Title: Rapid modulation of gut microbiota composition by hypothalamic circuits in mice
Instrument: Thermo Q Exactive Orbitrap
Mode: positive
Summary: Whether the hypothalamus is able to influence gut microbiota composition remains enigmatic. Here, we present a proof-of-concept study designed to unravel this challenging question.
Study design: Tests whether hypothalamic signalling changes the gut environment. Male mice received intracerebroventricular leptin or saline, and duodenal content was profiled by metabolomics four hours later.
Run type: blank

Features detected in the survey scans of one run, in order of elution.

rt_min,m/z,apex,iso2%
23.26,193.974,3.6e4,-
23.26,140.070,1.6e4,-
23.26,210.964,1.6e4,-
23.26,283.175,1.5e4,-
23.26,92.002,1.4e4,-
23.26,131.118,1.4e4,-
23.26,172.914,1.3e4,-
23.32,119.090,1.4e4,-
23.37,304.175,1.6e4,-
23.37,115.050,1.4e4,-
23.37,171.063,1.4e4,-
23.37,237.020,1.1e4,-
23.42,83.063,3.2e5,-
23.42,60.081,3.0e5,-
23.42,83.080,1.2e5,-
23.42,95.063,3.4e4,-
23.42,240.144,1.6e4,-
23.42,209.052,1.5e4,-
23.42,244.190,9.8e3,-
23.48,304.894,1.2e4,-
23.53,83.075,1.3e4,-
23.58,94.053,3.0e5,-
23.58,152.100,2.0e4,-
23.58,199.133,1.4e4,-
23.58,122.547,1.3e4,-
23.69,74.099,3.1e4,-
23.75,111.020,9.0e4,-
23.75,229.011,3.0e4,-
23.75,216.007,1.5e4,-
23.75,153.066,1.5e4,-
23.86,111.020,1.6e5,-
23.86,103.955,1.2e5,-
23.86,211.946,9.5e4,-
23.86,132.531,5.6e4,-
23.86,184.018,4.6e4,-
23.86,143.981,3.4e4,-
23.86,349.906,3.2e4,-
23.86,187.981,3.0e4,-
23.86,252.923,2.4e4,-
23.86,111.522,1.8e4,-
23.86,320.887,1.5e4,-
23.86,374.866,1.5e4,-
23.86,170.154,1.1e4,-
23.86,100.956,9.5e3,-
23.86,322.887,9.4e3,-
23.91,131.533,1.3e5,-
23.91,143.958,9.7e4,-
23.91,217.979,6.6e4,-
23.91,334.911,5.8e4,-
23.91,112.018,5.2e4,-
23.91,225.962,4.0e4,-
23.91,176.953,2.4e4,-
23.91,205.969,1.9e4,-
23.91,227.010,1.6e4,-
23.91,203.991,1.6e4,-
23.91,270.947,1.3e4,-
23.91,255.897,1.2e4,-
23.91,258.929,1.1e4,-
23.96,98.961,3.3e4,-
23.96,159.970,1.9e4,-
23.96,81.052,1.3e4,-
24.02,141.983,2.4e5,-
24.02,215.983,1.0e5,-
24.02,188.978,1.0e5,-
24.02,332.916,6.7e4,-
24.02,330.915,5.8e4,-
24.02,230.005,5.0e4,-
24.02,157.974,4.6e4,-
24.02,82.053,4.0e4,-
24.02,210.133,3.9e4,-
24.02,142.991,3.4e4,-
24.02,269.963,3.3e4,-
24.02,351.901,2.8e4,-
24.02,219.976,2.5e4,-
24.02,344.931,2.5e4,-
24.02,227.957,2.1e4,-
24.02,242.944,2.1e4,-
24.02,168.102,2.0e4,-
24.02,160.949,2.0e4,-
24.02,306.894,1.9e4,-
24.02,272.962,1.9e4,-
24.02,293.999,1.9e4,-
24.02,226.996,1.7e4,-
24.02,301.913,1.6e4,-
24.02,296.924,1.6e4,-
24.02,376.866,1.5e4,-
24.02,254.881,1.5e4,-
24.02,158.986,1.4e4,-
24.07,67.042,3.0e5,-
24.07,108.068,3.0e5,-
24.07,96.064,2.7e5,-
24.07,114.091,2.3e5,-
24.07,243.002,2.1e5,38
24.07,134.063,1.7e5,-
24.07,203.971,1.5e5,-
24.07,61.029,1.4e5,-
24.07,182.022,9.8e4,-
24.07,140.996,8.6e4,-
24.07,252.973,5.3e4,-
24.07,174.957,5.2e4,-
24.07,213.942,4.1e4,-
24.07,145.954,3.8e4,-
24.07,238.907,3.5e4,-
24.07,190.978,2.9e4,-
24.07,156.991,2.9e4,-
24.07,160.986,2.6e4,-
24.07,101.073,2.4e4,-
24.07,259.934,2.3e4,-
24.07,347.905,2.1e4,-
24.07,255.972,2.0e4,-
24.07,185.007,2.0e4,-
24.07,240.902,1.8e4,-
24.07,115.050,1.7e4,-
24.07,253.957,1.7e4,-
24.07,179.118,1.6e4,-
24.07,240.144,1.5e4,-
24.07,65.013,1.5e4,-
24.07,133.079,1.5e4,-
24.07,166.999,1.5e4,-
24.07,208.133,1.5e4,-
24.07,213.952,1.4e4,-
24.07,140.071,1.3e4,-
24.07,152.036,1.2e4,-
24.12,100.072,3.5e4,-
24.12,236.957,2.9e4,-
24.12,192.062,2.8e4,-
24.12,254.968,2.1e4,-
24.12,271.958,1.7e4,-
24.12,279.934,1.6e4,-
24.12,75.103,1.4e4,-
24.12,168.113,1.4e4,-
24.12,172.097,1.3e4,-
24.18,60.081,3.2e5,-
24.18,74.094,3.6e4,-
24.18,277.974,2.1e4,-
24.18,83.072,1.8e4,-
24.18,80.026,1.5e4,-
24.23,357.876,1.9e4,-
24.23,174.082,1.8e4,-
24.23,244.940,1.4e4,-
24.29,100.079,2.8e4,-
24.29,120.081,1.7e4,-
24.29,83.045,1.6e4,-
24.29,83.076,1.4e4,-
24.29,100.049,1.0e4,-
24.34,185.983,1.9e4,-
24.34,222.149,1.1e4,-
24.40,96.044,1.7e5,-
24.40,81.065,4.0e4,-
24.40,226.951,1.9e4,-
24.40,112.112,1.9e4,-
24.40,202.979,1.8e4,-
24.40,240.096,1.7e4,-
24.50,81.026,3.5e4,-
24.50,144.175,1.2e4,-
24.50,124.089,1.1e4,-
24.56,110.060,9.8e4,-
24.56,345.231,1.5e4,-
24.61,83.040,1.2e5,-
24.61,84.044,2.8e4,-
24.61,243.941,2.2e4,-
24.61,166.123,1.6e4,-
24.61,207.951,1.3e4,-
24.61,156.065,1.2e4,-
24.61,221.074,9.5e3,-
24.66,61.029,1.3e5,-
24.66,82.053,4.1e4,-
24.66,100.079,2.5e4,-
24.66,137.987,1.6e4,-
24.66,124.097,1.6e4,-
24.66,119.090,1.5e4,-
24.66,206.190,1.3e4,-
24.66,348.070,1.0e4,-
24.72,132.531,1.6e4,-
24.77,170.129,1.4e4,-
24.82,155.974,4.6e4,-
24.82,164.920,2.0e4,-
24.82,200.979,1.3e4,-
24.82,102.080,1.3e4,-
24.82,67.037,1.2e4,-
24.82,391.284,1.1e4,-
24.82,244.190,9.9e3,-
24.88,118.123,1.5e4,-
24.93,315.929,8.9e3,-
24.99,75.103,1.2e4,-
25.04,82.053,4.9e4,-
25.04,136.062,4.5e4,-
25.04,222.016,1.8e4,-
25.04,159.124,1.3e4,-
25.09,83.040,1.3e5,-
25.09,95.063,3.2e4,-
25.15,96.064,2.8e5,-
25.15,81.043,1.0e5,-
25.15,119.082,2.5e4,-
25.15,147.977,2.0e4,-
25.15,133.097,1.9e4,-
25.15,211.987,1.1e4,-
25.20,67.042,3.1e5,-
25.20,83.080,1.5e5,-
25.20,198.004,4.1e4,-
